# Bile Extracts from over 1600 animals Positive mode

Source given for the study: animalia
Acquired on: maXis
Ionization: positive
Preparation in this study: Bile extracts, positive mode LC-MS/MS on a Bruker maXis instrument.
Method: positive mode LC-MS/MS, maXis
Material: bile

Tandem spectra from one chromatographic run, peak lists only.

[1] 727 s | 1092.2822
1092.2849 100
355.0691 5
237.0752 4
357.0646 3
356.0685 3
299.0629 3
238.0740 2
429.0822 2
373.0909 2
358.0630 2

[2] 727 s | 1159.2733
1091.2850 100
1092.2859 96
1093.2850 89
541.1214 88
595.1282 68
1094.2850 55
542.1199 36
521.1065 30
596.1304 27
467.1004 25

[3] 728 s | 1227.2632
1093.2820 100
1092.2899 92
1091.2722 84
1094.2834 52
1095.2874 25
1096.2886 11
1093.0887 8
1092.9453 7
1092.1123 6
1156.7694 5

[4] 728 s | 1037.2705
355.0663 100
299.0609 100
239.0921 82
359.0277 43
167.0529 42
429.0909 31
225.0414 30
415.0374 25
300.0614 24
356.0671 22

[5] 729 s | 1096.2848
1093.2838 100
1094.2832 78
1092.2836 61
1096.2853 21
1091.2811 11

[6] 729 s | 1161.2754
1092.2859 100
1093.2854 82
541.1246 82
1091.2837 80
595.1282 60
1094.2795 53
542.1196 38
1095.2902 32
596.1263 32
521.1078 31

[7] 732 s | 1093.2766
1093.2740 100
1091.2765 99

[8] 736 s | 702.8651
226.9484 100
158.9595 23
362.9234 10
227.9532 5

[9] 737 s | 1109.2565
1109.2565 100
1107.2589 66
226.9476 41
430.9192 23
566.8735 18
362.9257 15
634.8815 15
498.9002 14
158.9604 13
604.6064 13

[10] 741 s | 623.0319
540.0038 100
623.0300 96
477.9885 34
558.0156 34
393.9726 24
475.9990 22
455.9870 18
415.9714 18
331.9514 14
413.9705 14

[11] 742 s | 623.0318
540.0074 100
623.0334 96
477.9864 43
558.0213 30
475.9946 24
393.9698 22
413.9767 21
455.9888 17
415.9653 13
541.0107 12

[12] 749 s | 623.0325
623.0328 100
540.0049 99
477.9918 44
558.0163 38
393.9721 25
455.9843 24
475.9909 23
415.9704 18
413.9720 16
331.9547 15
